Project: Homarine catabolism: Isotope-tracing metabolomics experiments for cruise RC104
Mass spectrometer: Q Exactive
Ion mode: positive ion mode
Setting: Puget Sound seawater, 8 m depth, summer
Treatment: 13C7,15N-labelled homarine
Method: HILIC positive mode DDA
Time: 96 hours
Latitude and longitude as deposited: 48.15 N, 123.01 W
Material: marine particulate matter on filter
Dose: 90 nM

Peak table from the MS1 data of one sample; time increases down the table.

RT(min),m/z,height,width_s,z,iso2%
23.25,233.1218,9.2e3,16,-,-
23.27,328.9774,6.0e4,51,-,-
23.27,145.0276,3.1e4,33,-,-
23.27,352.9798,2.0e4,85,-,-
23.27,331.0104,2.0e4,34,-,-
23.27,161.0500,1.8e4,64,-,-
23.27,165.0508,1.7e4,56,-,-
23.27,178.0140,1.6e4,27,-,-
23.27,137.9802,1.4e4,43,-,-
23.27,198.0116,1.2e4,25,-,-
23.27,300.9652,1.1e4,13,-,-
23.27,316.9950,1.1e4,19,-,-
23.27,285.9884,9.5e3,14,-,-
23.27,280.0017,8.5e3,15,-,-
23.30,125.0196,7.9e4,65,-,-
23.30,132.9658,6.8e4,43,-,-
23.30,120.0237,5.8e4,72,-,-
23.30,151.0351,5.8e4,76,-,-
23.30,140.0667,4.3e4,63,-,-
23.30,224.0365,3.2e4,46,-,-
23.30,159.0302,3.2e4,15,-,-
23.30,182.0339,2.8e4,48,-,-
23.30,77.0392,2.8e4,36,-,-
23.30,104.9081,2.6e4,63,-,-
23.30,177.0261,1.8e4,27,-,-
23.30,206.9338,1.5e4,35,-,-
23.30,191.9570,1.4e4,35,-,-
23.30,241.0223,8.8e3,14,-,-
23.32,227.0179,5.8e4,81,-,-
23.32,199.0058,5.7e4,495,-,-
23.32,198.0092,4.3e4,22,-,-
23.32,83.0379,3.8e4,14,-,-
23.32,95.0475,2.5e4,42,-,-
23.32,216.0051,2.4e4,41,-,-
23.32,134.9988,2.3e4,38,-,-
23.32,289.9839,2.2e4,45,-,-
23.32,183.0348,1.8e4,49,-,-
23.32,308.9900,1.2e4,209,-,-
23.32,368.9573,1.2e4,41,-,-
23.32,226.0239,1.2e4,39,-,-
23.32,184.0317,1.1e4,37,-,-
23.32,127.0172,1.1e4,52,-,-
23.32,136.9964,9.3e3,11,-,-
23.32,149.0595,9.1e3,12,-,-
23.32,353.9807,8.7e3,29,-,-
23.32,60.0644,8.7e3,28,-,-
23.34,184.0566,6.7e4,63,-,-
23.34,398.9671,2.2e4,55,-,-
23.34,201.0205,1.8e4,36,-,-
23.34,145.0187,1.5e4,32,-,-
23.34,370.9903,1.4e4,31,-,-
23.34,524.8959,1.2e4,48,-,-
23.34,642.8860,1.1e4,14,-,-
23.34,241.9988,1.1e4,32,-,-
23.34,98.9894,1.1e4,24,-,-
23.37,200.0420,5.2e4,60,-,-
23.37,414.9801,3.1e4,56,-,-
23.37,123.3940,1.7e4,18,-,-
23.37,245.0196,1.3e4,68,-,-
23.37,214.9018,1.2e4,10,-,-
23.37,218.0026,1.2e4,44,-,-
23.37,518.8920,1.1e4,10,-,-
23.37,274.9975,9.9e3,18,-,-
23.37,161.0133,9.1e3,14,-,-
23.37,111.1170,8.5e3,15,-,-
23.39,101.0280,3.5e4,61,-,-
23.39,523.8952,1.8e4,42,-,-
23.39,329.9638,1.8e4,39,-,-
23.39,178.0228,1.4e4,38,-,-
23.39,315.0031,1.2e4,34,-,-
23.39,87.0558,1.1e4,21,-,-
23.39,161.0588,9.9e3,37,-,-
23.39,200.0446,8.7e3,49,-,-
23.41,130.9328,3.9e4,52,-,-
23.41,199.1691,1.5e4,67,-,-
23.41,498.9144,1.4e4,62,-,-
23.41,286.9851,1.3e4,25,-,-
23.43,165.0638,4.9e4,8,-,-
23.43,157.9793,4.7e4,46,-,-
23.43,176.0253,4.3e4,41,-,-
23.43,144.0516,2.7e4,65,-,-
23.43,184.0749,2.5e4,41,-,-
23.43,134.0124,1.4e4,25,-,-
23.43,150.9763,1.3e4,31,-,-
23.43,344.9551,1.1e4,24,-,-
23.43,315.9983,1.1e4,17,-,-
23.43,200.0341,1.0e4,22,-,-
23.43,257.9619,1.0e4,21,-,-
23.43,123.1123,9.4e3,15,-,-
23.43,226.0340,9.3e3,45,-,-
23.43,354.9772,8.7e3,14,-,-
23.46,159.0076,4.3e4,53,-,-
23.46,312.0159,1.4e4,36,-,-
23.46,130.0862,1.0e4,21,-,-
23.46,122.9694,9.0e3,19,-,-
23.46,114.1108,8.8e3,17,-,-
23.48,173.9923,7.3e4,52,-,-
23.48,83.0381,4.7e4,12,-,-
23.48,126.0204,1.5e4,21,-,-
23.48,390.9391,1.2e4,12,-,-
23.48,122.6888,9.2e3,13,-,-
23.50,99.0407,4.2e4,53,-,-
23.50,91.0421,2.6e4,98,-,-
23.50,186.0358,2.2e4,45,-,-
23.50,307.9559,1.8e4,18,-,-
23.50,284.1964,1.4e4,33,-,-
23.50,123.0654,1.3e4,24,-,-
23.50,174.9926,1.1e4,17,-,-
23.50,177.0544,9.9e3,14,-,-
23.53,238.9878,3.9e4,39,-,-
23.53,156.9905,2.0e4,19,-,-
23.53,214.9711,1.7e4,19,-,-
23.53,123.0657,1.2e4,19,-,-
23.53,230.0843,1.1e4,38,-,-
23.53,234.1150,1.1e4,36,-,-
23.53,418.9513,1.0e4,11,-,-
23.55,239.9846,3.8e4,376,-,-
23.55,165.0638,3.4e4,14,-,-
23.55,239.9638,3.4e4,17,-,-
23.55,156.9827,3.2e4,13,-,-
23.55,253.9646,2.9e4,315,-,-
23.55,144.0308,2.7e4,43,-,-
23.55,261.1430,2.4e4,49,-,-
23.55,168.0502,1.6e4,59,-,-
23.55,197.9719,1.4e4,17,-,-
23.55,183.0806,1.3e4,70,-,-
23.57,159.0613,5.9e4,51,-,-
23.57,236.9530,4.6e4,8,-,-
23.57,77.0391,2.6e4,7,-,-
23.57,236.0740,2.2e4,10,-,-
23.57,161.0406,1.8e4,28,-,-
23.57,238.9505,1.8e4,8,-,-
23.57,303.9587,1.7e4,11,-,-
23.57,237.9538,1.7e4,11,-,-
23.57,142.9962,1.6e4,37,-,-
23.57,269.9736,1.5e4,30,-,-
23.57,167.0126,1.2e4,8,-,-
23.57,88.0230,9.6e3,19,-,-
23.57,214.1470,9.3e3,18,-,-
23.60,154.9476,4.7e4,25,-,-
23.60,302.9246,3.5e4,10,-,-
23.60,328.9039,2.3e4,8,-,-
23.60,181.9941,1.7e4,22,-,-
23.60,283.9536,1.3e4,10,-,-
23.60,345.9154,1.1e4,8,-,-
23.62,223.9864,5.3e4,29,-,-
23.62,221.0231,4.8e4,27,-,-
23.62,267.9761,4.7e4,28,-,-
23.62,179.9966,4.1e4,26,-,-
23.62,368.8964,3.0e4,8,1,-
23.62,303.9252,1.6e4,8,-,-
23.62,222.0238,1.4e4,18,-,-
23.62,199.9959,1.4e4,29,-,-
23.62,304.9220,1.3e4,10,-,-
23.62,100.0397,1.3e4,18,-,-
23.62,327.9432,1.1e4,13,-,-
23.62,304.9364,1.0e4,13,-,-
23.62,89.0602,9.6e3,71,-,-
23.64,289.9579,3.0e4,23,-,-
23.64,224.9871,1.5e4,17,-,-
23.64,117.9813,1.4e4,19,-,-
23.64,377.9376,1.3e4,14,-,-
23.64,180.9974,1.2e4,21,-,-
23.64,327.9174,1.1e4,6,-,-
23.64,115.0948,1.0e4,36,-,-
23.64,233.1228,9.7e3,15,-,-
23.64,262.0490,9.1e3,17,-,-
23.64,61.0421,8.6e3,15,-,-
23.67,311.9658,2.1e4,32,-,-
23.67,172.9583,1.8e4,23,-,-
23.67,223.0206,1.3e4,47,-,-
23.69,219.9891,6.6e4,20,-,-
23.69,222.9523,5.5e4,25,-,-
23.69,96.0448,1.5e4,50,-,-
23.71,196.9732,2.7e4,25,-,-
23.71,290.9215,1.9e4,16,-,-
23.71,138.9824,1.6e4,7,-,-
23.71,304.9015,1.4e4,12,-,-
23.74,178.9625,4.3e4,20,-,-
23.74,198.0070,2.9e4,21,-,-
23.74,136.0214,2.4e4,17,-,-
23.74,204.9419,2.0e4,8,-,-
23.74,112.0871,1.5e4,11,-,-
23.76,220.9193,6.3e4,27,-,-
23.76,114.9680,2.1e4,14,-,-
23.76,317.0776,1.9e4,21,-,-
23.76,550.8242,1.8e4,6,-,-
23.76,477.8328,1.5e4,9,-,-
23.76,366.8758,1.4e4,10,-,-
23.78,141.0175,1.9e4,12,-,-
23.78,177.9761,1.6e4,8,-,-
23.78,223.9531,1.5e4,16,-,-
23.78,237.0006,1.0e4,19,-,-
23.80,73.5323,7.0e4,70,-,-
23.80,260.9118,6.9e4,32,-,-
23.80,326.8833,5.0e4,31,-,-
23.80,141.9960,4.2e4,18,-,-
23.80,300.9040,2.9e4,21,-,-
23.80,180.0727,2.6e4,11,-,-
23.80,189.9755,1.5e4,7,-,-
23.81,218.9550,5.9e4,24,-,-
23.81,288.9240,4.7e4,29,-,-
23.81,166.9218,3.1e4,10,-,-
23.81,164.9620,2.7e4,8,-,-
23.81,167.0095,2.5e4,17,-,-
23.81,139.9629,2.4e4,7,-,-
23.81,214.9020,2.3e4,22,-,-
23.81,188.9787,1.8e4,9,-,-
23.81,194.9402,1.6e4,19,-,-
23.81,230.0842,1.2e4,9,-,-
23.83,261.9459,3.9e4,22,-,-
23.83,245.9350,3.3e4,26,-,-
23.83,351.8990,3.0e4,13,-,-
23.83,78.9562,2.6e4,13,-,-
23.83,142.0143,2.5e4,12,-,-
23.83,220.9898,2.1e4,20,-,-
23.83,73.0847,1.4e4,27,-,-
23.85,80.9803,7.0e4,37,-,-
23.85,80.9484,3.7e4,19,-,-
23.85,205.9347,2.5e4,8,-,-
23.85,122.0713,2.4e4,6,-,-
23.85,103.5512,1.7e4,27,-,-
23.85,165.9754,1.5e4,5,-,-
23.87,180.9395,5.2e4,23,-,-
23.87,179.0102,3.4e4,24,-,-
23.87,102.5358,2.2e4,35,-,-
23.87,614.7843,2.0e4,9,-,-
23.87,107.9671,2.0e4,4,-,-
23.87,180.9601,1.5e4,21,-,-
23.87,92.5415,1.5e4,35,-,-
23.88,416.8700,6.5e4,38,1,31
23.88,123.0098,4.7e4,35,-,-
23.88,301.9848,4.2e4,13,-,-
23.88,246.9318,4.0e4,27,-,-
23.88,206.9144,3.0e4,18,-,-
23.88,89.0714,2.2e4,14,-,-
23.88,100.0509,2.0e4,13,-,-
23.88,403.8706,1.4e4,7,-,-
23.90,376.8776,5.7e4,29,-,-
23.90,90.0554,2.5e4,12,-,-
23.90,124.0968,2.3e4,16,-,-
23.90,112.0620,2.3e4,70,-,-
23.90,60.0644,2.1e4,13,-,-
23.90,128.9330,1.8e4,7,-,-
23.92,163.9779,7.4e4,27,-,-
23.92,216.0945,6.4e4,75,-,-
23.92,102.0917,5.2e4,72,-,-
23.92,210.0582,4.1e4,16,-,-
23.92,226.9043,4.0e4,18,-,-
23.92,294.9116,3.2e4,21,-,-
23.92,184.9198,2.1e4,13,-,-
23.92,104.0494,2.0e4,23,-,-
23.94,180.9638,7.0e4,43,-,-
23.94,126.1026,5.9e4,9,-,-
23.94,126.0775,3.9e4,12,-,-
23.94,125.0710,3.5e4,29,-,-
23.94,140.0817,3.1e4,16,-,-
23.94,93.0218,3.1e4,17,-,-
23.94,170.0268,2.2e4,31,-,-
23.94,142.0037,2.1e4,30,-,-
23.96,350.8983,7.6e4,28,-,-
23.96,97.0764,4.8e4,6,-,-
23.96,164.9299,3.1e4,14,-,-
23.96,96.0812,2.1e4,25,-,-
23.97,138.9827,4.3e4,22,-,-
23.97,94.5440,3.7e4,35,-,-
23.97,458.8269,3.6e4,17,-,-
23.97,117.1025,2.9e4,13,-,-
23.97,213.2813,2.7e4,29,-,-
23.97,116.0820,2.7e4,14,-,-
23.97,105.0450,2.3e4,22,-,-
23.99,83.0393,6.6e4,16,-,-
23.99,484.8950,5.9e4,39,-,-
23.99,164.9620,4.2e4,8,-,-
23.99,310.9058,4.0e4,29,-,-
23.99,62.8533,3.0e4,12,-,-
23.99,128.9845,2.0e4,9,-,-
24.00,482.8418,4.9e4,32,-,-
24.00,312.8826,4.5e4,9,-,-
24.00,71.0297,2.3e4,9,-,-
24.00,238.0672,2.3e4,8,-,-
24.02,128.8762,5.8e4,10,-,-
24.02,756.8349,4.2e4,14,-,-
24.02,246.9111,3.5e4,14,-,-
24.02,163.9962,3.5e4,20,-,-
24.02,480.8472,2.9e4,6,-,-
24.02,654.7775,2.5e4,24,-,-
24.04,601.8446,7.5e4,6,-,-
24.04,128.9253,5.3e4,13,-,-
24.04,497.8542,3.8e4,6,-,-
24.04,189.9755,2.5e4,9,-,-
24.06,486.8522,7.2e4,17,-,-
24.06,266.9288,6.2e4,33,-,-
24.06,227.9703,5.1e4,36,-,-
24.06,99.0556,3.6e4,22,-,-
24.06,123.7190,3.0e4,18,-,-
24.06,626.8289,3.0e4,5,-,-
24.07,188.9481,5.2e4,21,-,-
24.07,334.8980,4.6e4,7,-,-
24.07,219.0472,4.3e4,26,-,-
24.07,113.0711,4.0e4,18,-,-
24.07,62.9732,2.4e4,14,-,-
24.08,466.8493,7.5e4,5,-,-
24.08,508.8347,7.4e4,13,-,-
24.08,426.8490,6.5e4,40,-,-
24.08,374.8832,6.0e4,38,-,-
24.08,110.0715,3.5e4,18,-,-
24.10,544.8290,3.7e4,13,-,-
24.10,206.9432,2.9e4,23,-,-
24.10,62.9917,2.4e4,20,-,-
24.11,128.9745,5.2e4,16,-,-
24.11,335.9138,4.5e4,20,-,-
24.13,128.9754,3.4e4,10,-,-
24.15,89.1078,7.9e4,41,-,-
24.15,608.7933,4.5e4,18,-,-
24.15,246.9112,3.7e4,7,-,-
24.15,391.8654,3.5e4,22,-,-
24.15,160.0227,3.4e4,32,-,-
24.18,538.3753,6.2e4,7,-,-
24.18,854.2924,4.5e4,8,-,-
24.18,235.8514,4.5e4,10,-,-
24.18,604.8478,4.2e4,21,-,-
24.18,187.9471,4.2e4,27,-,-
24.20,466.8559,5.4e4,7,-,-
24.20,180.9395,4.1e4,11,-,-
24.21,336.8976,7.4e4,36,-,-
24.21,86.0844,6.4e4,20,-,-
24.21,140.0818,5.6e4,8,-,-
24.21,671.8305,4.9e4,9,-,-
24.21,656.8335,3.7e4,13,-,-
24.21,90.0554,3.5e4,6,-,-
24.21,694.5440,2.9e4,7,-,-
24.22,245.0953,6.4e4,10,-,-
24.22,524.8114,6.0e4,5,-,-
24.22,102.9745,5.6e4,4,-,-
24.22,211.9517,5.5e4,19,-,-
24.22,548.8139,3.9e4,22,-,-
24.24,454.8424,7.1e4,11,-,-
24.24,615.7997,5.4e4,8,-,-
24.24,292.8761,5.1e4,28,-,-
24.24,564.8294,5.1e4,22,-,-
24.24,561.8256,5.0e4,28,-,-
24.24,123.6967,4.6e4,6,-,-
24.24,245.9272,4.3e4,25,-,-
24.24,420.8801,3.1e4,5,-,-
24.25,253.9316,3.2e4,6,-,-
24.27,480.8215,7.4e4,40,-,-
24.27,62.9906,3.7e4,6,-,-
24.28,124.0871,7.3e4,19,-,-
24.28,128.9862,3.7e4,4,-,-
24.28,188.9481,3.6e4,10,-,-
24.30,250.0505,4.4e4,14,-,-
24.31,294.9121,6.5e4,17,-,-
24.31,128.9760,5.5e4,30,-,-
24.31,99.0556,5.0e4,8,-,-
24.31,571.8098,4.8e4,23,-,-
24.34,128.9334,6.9e4,18,-,-
24.34,797.8032,5.4e4,5,-,-
24.34,128.9946,4.9e4,8,-,-
24.34,438.8649,4.4e4,8,-,-
24.34,62.9917,3.7e4,15,-,-
24.36,532.8130,7.1e4,35,-,-
24.36,129.0573,6.6e4,19,-,-
24.36,391.2837,5.4e4,13,-,-
24.36,187.9471,5.4e4,9,-,-
24.36,136.1119,4.9e4,8,-,-
24.36,116.0020,4.3e4,10,-,-
24.38,349.8808,6.7e4,14,-,-
24.39,171.1126,7.5e4,11,-,-
24.39,159.0303,7.5e4,30,-,-
24.39,86.0605,7.3e4,43,-,-
24.39,114.5585,5.3e4,9,-,-
24.39,420.8795,4.4e4,7,-,-
24.40,235.8518,6.0e4,12,-,-
24.40,586.7852,4.7e4,17,-,-
24.43,413.8666,6.1e4,13,-,-
24.43,86.0844,5.5e4,9,-,-
24.43,709.7830,5.5e4,11,-,-
24.45,864.8154,5.1e4,13,-,-
24.46,198.1851,6.8e4,14,-,-
24.46,128.9719,6.7e4,28,-,-
24.48,360.8835,5.0e4,4,-,-
24.49,686.8306,7.4e4,24,-,-
24.49,637.7955,6.2e4,10,-,-
24.49,615.8132,4.5e4,12,-,-
24.51,163.9778,4.9e4,6,-,-
24.51,112.0871,4.7e4,16,-,-
24.52,637.7815,7.4e4,23,-,-
24.52,87.0558,7.2e4,6,-,-
24.52,83.0393,6.1e4,4,-,-
24.54,77.0392,4.6e4,9,-,-
24.56,216.0956,7.9e4,30,-,-
24.57,571.8092,7.7e4,11,-,-
24.57,864.8152,7.3e4,15,-,-
24.57,588.8699,6.0e4,4,-,-
24.57,568.7837,6.0e4,9,-,-
24.57,425.8523,5.5e4,46,-,-
24.57,707.3421,5.5e4,9,-,-
24.57,117.1024,4.8e4,27,-,-
24.57,214.9397,4.5e4,7,-,-
